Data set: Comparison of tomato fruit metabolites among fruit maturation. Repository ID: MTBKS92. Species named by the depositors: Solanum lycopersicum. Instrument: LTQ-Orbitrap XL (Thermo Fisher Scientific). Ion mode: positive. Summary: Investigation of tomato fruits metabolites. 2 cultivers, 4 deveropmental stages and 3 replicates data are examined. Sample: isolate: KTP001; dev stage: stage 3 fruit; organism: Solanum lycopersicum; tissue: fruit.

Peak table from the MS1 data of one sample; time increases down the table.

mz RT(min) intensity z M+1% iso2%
814.459 19.02 4.2e5 1 39 10
130.050 19.11 6.1e5 - - -
102.091 19.20 1.2e6 - - -
102.091 19.29 1.3e6 - - -
499.123 19.44 5.9e5 1 28 5
130.050 19.78 6.2e5 - - -
102.091 19.90 1.5e6 - - -
171.149 19.90 4.3e5 - - -
102.091 19.99 1.3e6 - - -
841.350 20.05 1.2e6 1 40 11
679.297 20.05 3.5e5 1 43 9
130.050 20.14 5.9e5 - - -
171.149 20.14 4.3e5 - - -
102.091 20.17 1.3e6 - - -
130.050 20.32 5.7e5 - - -
102.091 20.41 1.4e6 - - -
102.091 20.56 1.3e6 - - -
130.050 20.59 6.1e5 - - -
517.134 20.77 8.9e5 1 25 4
499.123 20.77 6.0e5 1 28 4
130.050 20.77 5.7e5 - - -
812.443 20.83 3.8e5 1 45 -
102.091 20.99 1.3e6 - - -
457.207 20.99 3.9e5 1 26 -
130.050 21.02 6.2e5 - - -
832.469 21.26 4.4e5 1 45 14
814.458 21.34 9.6e6 1 47 12
644.320 21.34 4.8e6 2 64 -
295.102 21.34 3.9e6 1 12 1
652.405 21.34 2.2e6 1 36 7
457.155 21.34 1.7e6 1 20 2
102.091 21.34 1.3e6 - - -
1270.607 21.34 8.4e5 1 70 26
163.060 21.34 5.8e5 1 7 -
325.113 21.37 1.8e6 1 13 -
145.050 21.37 4.0e5 1 10 -
457.207 21.39 1.4e6 1 24 2
439.196 21.39 3.5e5 1 20 -
594.400 21.54 2.2e6 1 35 6
102.091 21.54 1.3e6 - - -
534.291 21.54 8.2e5 2 55 -
432.347 21.57 4.7e5 1 29 -
130.050 21.60 6.3e5 - - -
102.091 21.75 1.3e6 - - -
130.050 22.02 5.6e5 - - -
918.506 22.02 3.6e5 1 49 16
102.091 22.17 1.3e6 - - -
610.395 22.29 8.3e5 1 39 7
295.102 22.29 3.8e5 1 10 -
102.091 22.32 1.4e6 - - -
130.050 22.32 6.3e5 - - -
102.091 22.38 1.3e6 - - -
679.297 22.38 5.4e5 1 35 7
102.091 22.80 1.2e6 - - -
130.050 22.88 6.1e5 - - -
102.091 22.97 1.3e6 - - -
652.405 23.02 1.3e6 1 37 6
295.102 23.02 4.1e5 1 12 -
1108.554 23.02 3.5e5 1 59 22
679.297 23.07 4.3e6 1 36 8
130.050 23.29 6.2e5 - - -
102.091 23.41 1.4e6 - - -
636.411 23.62 7.8e5 1 37 7
102.091 23.81 1.3e6 - - -
130.050 23.81 5.9e5 - - -
102.091 23.87 1.2e6 - - -
102.091 23.99 1.1e6 - - -
102.091 24.05 1.2e6 - - -
102.091 24.17 1.3e6 - - -
130.050 24.20 5.4e5 - - -
102.091 24.32 1.2e6 - - -
171.149 24.74 4.5e5 - - -
102.091 24.77 1.4e6 - - -
130.050 24.80 6.2e5 - - -
102.091 25.01 1.3e6 - - -
576.389 25.22 3.4e5 1 38 -
102.091 25.25 1.2e6 - - -
810.415 25.37 3.9e5 2 76 -
102.091 25.43 1.3e6 - - -
130.050 25.43 6.1e5 - - -
1092.559 25.49 3.9e5 1 50 17
295.102 25.49 3.7e5 1 15 -
636.411 25.52 1.0e6 1 39 7
102.091 25.91 1.3e6 - - -
130.050 25.96 6.1e5 - - -
1034.553 26.00 7.0e6 1 55 18
114.951 26.00 4.7e5 - - -
163.060 26.00 3.7e5 1 12 -
578.405 26.02 8.1e6 1 35 6
295.102 26.02 2.9e6 1 11 2
526.293 26.02 2.7e6 2 59 -
416.352 26.02 1.4e6 1 30 4
457.155 26.02 1.3e6 1 19 3
325.113 26.02 1.2e6 1 14 4
540.309 26.02 6.2e5 2 61 -
102.091 26.05 1.2e6 - - -
102.091 26.31 1.1e6 - - -
102.091 26.41 1.2e6 - - -
130.050 26.41 6.2e5 - - -
102.091 26.68 1.2e6 - - -
130.050 26.77 5.5e5 - - -
807.345 26.77 4.8e5 1 38 11
171.149 26.83 4.2e5 - - -
102.091 26.92 1.3e6 - - -
130.050 27.07 5.6e5 - - -
807.345 27.17 3.5e5 1 43 8
645.292 27.20 3.6e5 1 37 8
102.091 27.23 1.2e6 - - -
273.076 27.59 3.5e7 1 16 1
102.091 27.59 1.0e6 - - -
102.091 27.64 1.2e6 - - -
130.050 27.64 5.7e5 - - -
273.083 27.64 4.7e5 1 12 87
273.070 27.64 4.1e5 1 13 -
102.091 27.89 1.3e6 - - -
130.050 27.89 6.3e5 - - -
102.091 27.95 1.1e6 - - -
130.050 28.10 6.0e5 - - -
102.091 28.58 1.2e6 - - -
102.091 28.80 1.3e6 - - -
102.091 28.89 1.3e6 - - -
102.091 29.04 1.2e6 - - -
102.091 29.13 1.1e6 - - -
102.091 29.22 1.3e6 - - -
102.091 29.31 1.2e6 - - -
102.091 29.37 1.2e6 - - -
130.050 29.46 5.9e5 - - -
102.091 29.91 1.0e6 - - -
130.050 30.06 6.1e5 - - -
102.091 30.16 1.2e6 - - -
249.206 30.22 1.1e6 1 15 -
130.050 30.40 6.0e5 - - -
102.091 30.43 1.2e6 - - -
102.091 30.52 1.3e6 - - -
102.091 30.70 1.2e6 - - -
130.050 31.09 6.2e5 - - -
130.050 31.34 6.9e5 - - -
810.415 31.37 4.1e5 2 87 -
1093.237 31.40 6.0e5 2 71 -
1092.987 31.40 5.5e5 2 119 -
376.038 31.43 2.1e6 - - -
610.284 31.43 6.2e5 1 21 -
378.035 31.46 2.0e6 - - -
102.091 31.46 1.5e6 - - -
102.091 31.57 1.3e6 - - -
102.091 31.69 1.1e6 - - -
130.050 31.72 6.4e5 - - -
102.091 31.79 1.1e6 - - -
130.050 31.94 6.4e5 - - -
102.091 32.18 1.1e6 - - -
130.050 32.18 6.3e5 - - -
130.050 32.39 6.2e5 - - -
102.091 32.45 1.2e6 - - -
130.050 32.67 6.7e5 - - -
102.091 32.76 1.2e6 - - -
228.196 32.90 7.8e5 1 14 -
102.091 32.99 1.2e6 - - -
102.091 33.14 1.1e6 - - -
102.091 33.20 1.2e6 - - -
102.091 33.32 1.2e6 - - -
130.050 33.32 6.6e5 - - -
102.091 33.84 1.3e6 - - -
130.050 33.87 6.4e5 - - -
102.091 34.08 1.2e6 - - -
130.050 34.11 6.7e5 - - -
102.091 34.14 1.1e6 - - -
102.091 34.17 1.2e6 - - -
102.091 34.30 1.3e6 - - -
130.050 34.33 6.3e5 - - -
253.086 34.49 3.1e6 1 18 2
130.050 34.49 6.0e5 - - -
102.091 34.54 1.2e6 - - -
130.050 34.57 6.0e5 - - -
130.050 34.68 6.8e5 - - -
102.091 34.98 1.3e6 - - -
130.050 35.29 6.7e5 - - -
102.091 35.38 1.2e6 - - -
130.050 35.41 6.6e5 - - -
387.180 35.59 1.2e6 1 24 2
432.238 35.61 1.3e6 1 24 3
404.207 35.61 5.3e5 1 22 -
102.091 35.64 1.1e6 - - -
130.050 35.64 6.6e5 - - -
130.050 35.76 7.2e5 - - -
102.091 35.88 1.2e6 - - -
102.091 36.13 1.2e6 - - -
102.091 36.28 1.2e6 - - -
102.091 36.58 1.2e6 - - -
102.091 36.74 1.1e6 - - -
102.091 36.83 1.2e6 - - -
130.050 36.89 6.4e5 - - -
102.091 36.98 1.1e6 - - -
102.091 37.07 1.1e6 - - -
102.091 37.16 1.0e6 - - -
102.091 37.26 1.3e6 - - -
130.050 37.26 6.6e5 - - -
102.091 37.59 1.2e6 - - -
102.091 37.77 1.3e6 - - -
171.149 37.80 3.5e5 - - -
130.050 37.90 6.3e5 - - -
102.091 38.05 1.2e6 - - -
102.091 38.14 1.2e6 - - -
130.050 38.53 6.2e5 - - -
316.285 38.56 9.6e5 1 20 2
102.091 38.59 1.0e6 - - -
130.050 38.86 6.2e5 - - -
102.091 39.14 1.3e6 - - -
130.050 39.23 6.7e5 - - -
102.091 39.35 1.1e6 - - -
102.091 39.53 1.2e6 - - -
130.050 39.56 6.9e5 - - -
102.091 39.62 1.4e6 - - -
130.050 40.11 6.3e5 - - -
102.091 40.29 1.2e6 - - -
318.300 40.37 1.7e6 1 19 3
102.091 40.37 1.2e6 - - -
130.050 40.40 6.3e5 - - -
288.253 40.72 7.3e5 1 16 -
130.050 40.78 6.8e5 - - -
102.091 40.81 1.2e6 - - -
102.091 41.08 1.2e6 - - -
102.091 41.23 1.2e6 - - -
102.091 41.35 1.3e6 - - -
130.050 41.35 7.3e5 - - -
102.091 41.72 1.2e6 - - -
102.091 41.96 1.1e6 - - -
102.091 42.05 1.2e6 - - -
130.050 42.05 6.9e5 - - -
102.091 42.14 1.0e6 - - -
102.091 42.29 1.2e6 - - -
102.091 42.35 1.1e6 - - -
102.091 42.57 1.2e6 - - -
102.091 42.90 1.3e6 - - -
130.050 42.96 7.3e5 - - -
102.091 43.20 1.3e6 - - -
130.050 43.20 7.0e5 - - -
102.091 43.54 1.2e6 - - -
130.050 43.57 6.8e5 - - -
130.050 43.75 6.5e5 - - -
102.091 43.99 1.1e6 - - -
102.091 44.38 1.2e6 - - -
130.050 44.48 6.1e5 - - -
130.050 44.75 6.7e5 - - -
102.091 44.78 1.2e6 - - -
102.091 44.84 1.3e6 - - -
130.050 44.84 7.0e5 - - -
102.091 45.41 1.2e6 - - -
130.050 45.41 7.0e5 - - -
102.091 45.62 1.1e6 - - -
102.091 45.77 1.2e6 - - -
130.050 45.99 6.6e5 - - -
130.050 46.20 6.9e5 - - -
102.091 46.51 1.2e6 - - -
130.050 46.84 6.5e5 - - -
102.091 46.99 1.3e6 - - -
130.050 46.99 6.5e5 - - -
130.050 47.14 6.5e5 - - -
102.091 47.33 1.2e6 - - -
130.050 47.33 7.1e5 - - -
102.091 47.69 1.1e6 - - -
316.285 47.84 6.2e5 1 20 -
296.258 47.99 4.9e5 1 14 2
102.091 48.02 1.1e6 - - -
130.050 48.05 6.8e5 - - -
102.091 48.11 1.1e6 - - -
102.091 48.23 1.2e6 - - -
102.091 48.35 9.9e5 - - -
130.050 48.38 6.7e5 - - -
130.050 48.44 6.0e5 - - -
102.091 48.50 1.1e6 - - -
102.091 48.56 1.1e6 - - -
130.050 48.78 7.1e5 - - -
102.091 48.84 1.0e6 - - -
130.050 48.93 7.2e5 - - -
102.091 48.96 1.2e6 - - -
102.091 49.05 1.2e6 - - -
102.091 49.26 1.1e6 - - -
130.050 49.32 6.4e5 - - -
102.091 49.38 9.5e5 - - -
130.050 49.69 7.1e5 - - -
102.091 49.72 1.1e6 - - -
102.091 50.12 1.2e6 - - -
102.091 50.18 1.1e6 - - -
102.091 50.54 1.2e6 - - -
130.050 50.54 6.5e5 - - -
102.091 50.63 1.1e6 - - -
102.091 50.79 1.1e6 - - -
130.050 51.06 6.6e5 - - -
102.091 51.31 1.1e6 - - -
130.050 51.31 6.5e5 - - -
130.050 51.40 6.2e5 - - -
102.091 51.67 1.2e6 - - -
130.050 51.98 6.7e5 - - -
228.232 52.09 8.3e5 1 13 -
236.184 52.09 7.4e5 - - -
102.091 52.12 1.1e6 - - -
102.091 52.21 1.1e6 - - -
130.050 52.45 6.0e5 - - -
102.091 52.64 1.1e6 - - -
102.091 52.73 1.0e6 - - -
102.091 52.88 1.1e6 - - -
102.091 52.94 9.3e5 - - -
512.416 53.01 3.4e5 1 26 4
102.091 53.16 1.1e6 - - -
102.091 53.22 1.1e6 - - -
102.091 53.34 1.0e6 - - -
102.091 53.40 1.1e6 - - -
130.050 53.40 6.7e5 - - -
102.091 53.59 8.2e5 - - -
130.050 53.65 6.3e5 - - -
102.091 53.74 1.1e6 - - -
130.050 53.83 5.7e5 - - -
102.091 53.98 1.1e6 - - -
130.050 53.98 6.9e5 - - -
254.248 54.21 1.1e6 1 18 2
130.050 54.32 6.5e5 - - -
102.091 54.35 1.1e6 - - -
102.091 54.59 1.1e6 - - -
130.050 54.62 5.8e5 - - -
130.050 54.81 6.1e5 - - -
130.050 54.84 6.2e5 - - -
102.091 55.02 1.1e6 - - -
102.091 55.11 1.1e6 - - -
102.091 55.39 1.1e6 - - -
130.050 55.39 6.2e5 - - -
102.091 55.88 1.0e6 - - -
702.536 56.05 6.1e5 1 39 8
130.050 56.05 6.0e5 - - -
102.091 56.13 8.8e5 - - -
658.510 56.22 8.2e5 1 34 8
130.050 56.25 5.9e5 - - -
614.484 56.28 1.0e6 1 33 5
102.091 56.36 1.1e6 - - -
570.457 56.36 1.0e6 1 30 5
526.431 56.36 9.8e5 1 28 4
130.050 56.36 6.2e5 - - -
482.405 56.63 9.5e5 1 28 4
102.091 56.66 8.9e5 - - -
280.263 56.66 4.8e5 1 18 -
438.379 56.72 8.0e5 1 23 3
130.050 56.75 5.9e5 - - -
377.326 56.75 4.1e5 1 25 -
102.091 56.79 1.0e6 - - -
102.091 57.09 1.2e6 - - -
130.050 57.09 5.7e5 - - -
130.050 57.31 5.7e5 - - -
130.050 57.46 4.9e5 - - -
102.091 58.20 1.1e6 - - -
130.050 58.29 6.0e5 - - -
102.091 58.36 9.8e5 - - -
102.091 58.51 8.8e5 - - -
102.091 58.63 1.1e6 - - -
130.050 58.73 5.8e5 - - -
130.050 59.06 5.7e5 - - -
102.091 59.13 1.1e6 - - -
130.050 59.34 5.2e5 - - -
716.552 59.34 3.7e5 1 43 12
130.050 59.43 5.5e5 - - -
672.526 59.46 5.6e5 - - -
256.263 59.55 7.4e5 1 20 -
352.321 59.58 5.4e5 1 24 -
628.499 59.64 6.4e5 - - -
584.473 59.76 7.3e5 1 31 -
540.447 59.91 7.2e5 1 28 -
102.091 59.97 1.1e6 - - -
130.050 59.97 5.1e5 - - -
496.421 60.06 8.2e5 1 25 4
130.050 60.09 5.5e5 - - -
102.091 60.27 9.7e5 - - -
452.394 60.33 5.7e5 - - -
102.091 60.45 7.9e5 - - -
102.091 60.57 1.0e6 - - -
102.091 60.99 9.7e5 - - -
102.091 61.13 9.4e5 - - -
282.279 61.16 6.1e6 - - -
283.282 61.24 1.2e6 1 9 -
130.050 61.32 4.7e5 - - -
102.091 61.37 9.5e5 - - -
130.050 61.46 5.1e5 - - -
102.091 61.80 1.1e6 - - -
102.091 62.22 1.1e6 - - -
282.279 62.26 5.3e5 1 21 -
102.091 62.50 9.9e5 - - -
102.091 62.81 1.0e6 - - -
102.091 62.90 1.0e6 - - -
102.091 62.96 9.8e5 - - -
102.091 63.34 1.1e6 - - -
102.091 63.40 8.5e5 - - -
102.091 63.49 9.0e5 - - -
130.050 63.90 4.6e5 - - -
102.091 64.02 7.6e5 - - -
102.091 64.36 1.0e6 - - -
130.050 64.52 4.8e5 - - -
102.091 64.55 1.0e6 - - -
102.091 64.77 1.0e6 - - -
102.091 65.33 9.9e5 - - -
102.091 65.40 5.8e5 - - -
130.050 65.46 4.4e5 - - -
102.091 65.65 9.9e5 - - -
130.050 65.65 4.7e5 - - -
